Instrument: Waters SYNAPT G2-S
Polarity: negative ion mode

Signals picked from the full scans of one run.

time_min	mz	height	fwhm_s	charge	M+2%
4.46	1018.660	1.7e2	61	-	-
4.46	413.223	1.6e2	38	-	-
4.46	223.099	1.5e2	41	-	-
4.46	179.037	1.5e2	43	-	-
4.46	599.377	1.4e2	67	-	-
4.46	612.394	1.4e2	23	-	-
4.46	238.073	1.3e2	32	-	-
4.51	249.116	2.2e2	328	-	-
4.51	393.230	1.8e2	69	-	-
4.51	369.175	1.7e2	61	-	-
4.56	382.178	2.7e2	111	-	-
4.56	250.145	2.0e2	154	-	-
4.56	277.181	1.9e2	46	-	-
4.56	269.139	1.8e2	102	-	-
4.56	267.196	1.7e2	81	-	-
4.56	964.652	1.7e2	20	-	-
4.56	229.951	1.7e2	26	-	-
4.56	817.512	1.6e2	20	-	-
4.56	469.221	1.6e2	107	-	-
4.61	361.165	2.7e2	145	-	-
4.61	942.644	2.7e2	139	-	-
4.61	223.134	2.6e2	174	-	-
4.61	410.162	2.3e2	70	-	-
4.61	377.161	2.0e2	156	-	-
4.61	279.124	1.9e2	47	-	-
4.61	280.967	1.7e2	32	-	-
4.61	298.956	1.6e2	44	-	-
4.61	321.003	1.6e2	32	-	-
4.61	565.321	1.6e2	49	-	-
4.61	806.418	1.3e2	26	-	-
4.61	209.155	1.1e2	52	-	-
4.66	1017.657	2.3e2	270	-	-
4.66	313.202	2.2e2	139	-	-
4.66	354.203	2.0e2	52	-	-
4.66	156.894	1.8e2	21	-	-
4.66	429.154	1.6e2	18	-	-
4.66	291.082	1.5e2	26	-	-
4.66	725.507	1.3e2	29	-	-
4.72	231.931	2.3e2	171	-	-
4.72	348.955	2.0e2	38	-	-
4.72	274.982	1.8e2	58	-	-
4.72	402.163	1.8e2	58	-	-
4.72	323.125	1.7e2	29	-	-
4.72	292.987	1.6e2	26	-	-
4.72	285.170	1.6e2	58	-	-
4.72	169.087	1.6e2	26	-	-
4.72	455.141	1.6e2	29	-	-
4.72	197.021	1.5e2	41	-	-
4.77	310.930	2.8e2	52	-	-
4.77	263.165	2.7e2	113	-	-
4.77	337.171	2.3e2	29	-	-
4.77	185.082	2.0e2	121	-	-
4.77	102.957	1.9e2	55	-	-
4.77	287.222	1.7e2	66	-	-
4.77	349.239	1.7e2	52	-	-
4.77	295.156	1.6e2	84	-	-
4.77	209.094	1.4e2	78	-	-
4.77	214.019	1.3e2	23	-	-
4.82	293.140	2.5e2	87	-	-
4.82	186.113	2.1e2	446	-	-
4.82	323.160	2.1e2	20	-	-
4.82	350.123	1.7e2	40	-	-
4.82	173.031	1.6e2	26	-	-
4.82	237.078	1.6e2	43	-	-
4.82	369.172	1.4e2	23	-	-
4.82	335.126	1.4e2	35	-	-
4.90	353.138	2.3e2	14	-	-
4.90	295.176	1.9e2	55	-	-
4.90	806.408	1.9e2	72	-	-
4.90	179.001	1.7e2	29	-	-
4.90	485.278	1.6e2	162	-	-
4.90	171.984	1.3e2	35	-	-
4.95	181.016	2.0e2	46	-	-
4.95	295.187	1.8e2	73	-	-
4.95	383.147	1.8e2	41	-	-
4.95	160.892	1.6e2	58	-	-
4.95	86.986	1.3e2	20	-	-
5.00	792.499	2.5e2	26	-	-
5.00	208.987	1.9e2	111	-	-
5.00	443.301	1.7e2	43	-	-
5.00	968.663	1.6e2	21	-	-
5.00	167.107	1.5e2	38	-	-
5.00	196.061	1.3e2	29	-	-
5.00	384.936	1.1e2	38	-	-
5.05	395.256	2.5e2	84	-	-
5.05	171.065	2.4e2	96	-	-
5.05	267.195	2.2e2	79	-	-
5.05	68.996	1.9e2	26	-	-
5.05	129.975	1.8e2	105	-	-
5.05	293.213	1.8e2	32	-	-
5.05	327.263	1.8e2	96	-	-
5.05	100.926	1.7e2	61	-	-
5.05	627.130	1.7e2	76	-	-
5.05	474.287	1.6e2	41	-	-
5.05	738.480	1.3e2	35	-	-
5.05	339.254	1.2e2	49	-	-
5.05	964.649	1.2e2	18	-	-
5.10	381.193	2.4e2	154	-	-
5.10	335.190	2.2e2	26	-	-
5.10	215.165	2.1e2	41	-	-
5.10	527.311	1.8e2	58	-	-
5.10	199.025	1.7e2	67	-	-
5.10	817.513	1.6e2	35	-	-
5.10	211.134	1.6e2	73	-	-
5.10	347.116	1.6e2	41	-	-
5.10	285.132	1.5e2	15	-	-
5.10	214.053	1.4e2	29	-	-
5.10	245.086	1.1e2	29	-	-
5.15	275.166	2.4e2	105	-	-
5.15	382.178	2.4e2	41	-	-
5.15	411.347	2.4e2	124	-	-
5.15	210.041	2.3e2	23	-	-
5.15	225.149	2.1e2	41	-	-
5.15	159.066	1.8e2	38	-	-
5.15	520.378	1.5e2	15	-	-
5.15	599.377	1.4e2	67	-	-
5.15	323.218	1.3e2	18	-	-
5.15	269.247	1.2e2	47	-	-
5.20	281.140	2.0e2	206	-	-
5.20	217.110	2.0e2	101	-	-
5.20	311.296	1.9e2	26	-	-
5.20	253.080	1.6e2	55	-	-
5.20	399.273	1.5e2	38	-	-
5.20	425.180	1.4e2	26	-	-
5.25	228.159	2.0e2	38	-	-
5.25	365.235	1.8e2	38	-	-
5.25	229.951	1.2e2	26	-	-
5.25	612.395	1.2e2	40	-	-
5.25	355.250	1.2e2	20	-	-
5.30	479.371	2.4e2	69	-	-
5.38	263.131	1.5e2	35	-	-
5.38	309.207	1.2e2	20	-	-
5.38	225.076	1.2e2	23	-	-
5.43	395.174	2.2e2	52	-	-
5.43	333.205	2.0e2	78	-	-
5.43	185.961	1.9e2	46	-	-
5.43	327.163	1.4e2	17	-	-
5.43	267.233	1.3e2	26	-	-
5.48	395.263	2.4e2	21	-	-
5.48	185.962	2.4e2	483	-	-
5.48	554.261	1.9e2	306	-	-
5.48	146.984	1.7e2	50	-	-
5.48	283.153	1.6e2	26	-	-
5.48	503.318	1.3e2	29	-	-
5.53	337.238	2.0e2	113	-	-
5.53	251.018	1.8e2	15	-	-
5.53	383.143	1.4e2	26	-	-
5.53	215.092	1.3e2	23	-	-
5.58	397.160	2.1e2	20	-	-
5.63	387.114	2.7e2	248	-	-
5.63	285.134	2.2e2	24	-	-
5.63	310.929	2.0e2	113	-	-
5.63	327.126	2.0e2	282	-	-
5.63	492.353	1.8e2	38	-	-
5.63	341.142	1.6e2	84	-	-
5.63	394.170	1.6e2	23	-	-
5.63	471.334	1.6e2	18	-	-
5.63	380.160	1.5e2	40	-	-
5.63	337.169	1.5e2	21	-	-
5.63	213.113	1.5e2	76	-	-
5.63	249.978	1.2e2	44	-	-
5.68	384.161	2.6e2	78	-	-
5.68	238.072	1.7e2	98	-	-
5.68	143.988	1.7e2	41	-	-
5.68	327.253	1.5e2	49	-	-
5.68	510.311	1.5e2	61	-	-
5.68	489.300	1.4e2	29	-	-
5.73	283.191	2.3e2	235	-	-
5.73	306.077	2.2e2	151	-	-
5.73	627.454	2.1e2	101	-	-
5.73	323.124	2.0e2	280	-	-
5.73	514.323	1.9e2	108	-	-
5.73	209.083	1.6e2	43	-	-
5.73	349.241	1.5e2	38	-	-
5.73	93.034	1.5e2	46	-	-
5.73	215.165	1.5e2	46	-	-
5.73	377.085	1.5e2	69	-	-
5.73	323.222	1.2e2	29	-	-
5.78	278.141	1.2e2	20	-	-
5.86	331.121	2.7e2	248	-	-
5.86	479.373	2.6e2	64	-	-
5.86	222.041	1.8e2	35	-	-
5.86	274.980	1.7e2	79	-	-
5.86	423.161	1.6e2	72	-	-
5.86	410.165	1.4e2	20	-	-
5.91	313.238	2.6e2	215	-	-
5.91	469.158	1.8e2	108	-	-
5.91	527.313	1.8e2	72	-	-
5.91	237.109	1.7e2	52	-	-
5.91	240.027	1.7e2	37	-	-
5.91	399.275	1.7e2	84	-	-
5.91	279.124	1.4e2	32	-	-
5.91	309.207	1.4e2	38	-	-
5.91	398.235	1.3e2	43	-	-
5.96	431.191	2.3e2	32	-	-
5.96	1031.581	2.3e2	35	-	-
5.96	225.149	1.9e2	26	-	-
5.96	323.169	1.9e2	58	-	-
5.96	968.662	1.8e2	35	-	-
5.96	341.179	1.8e2	35	-	-
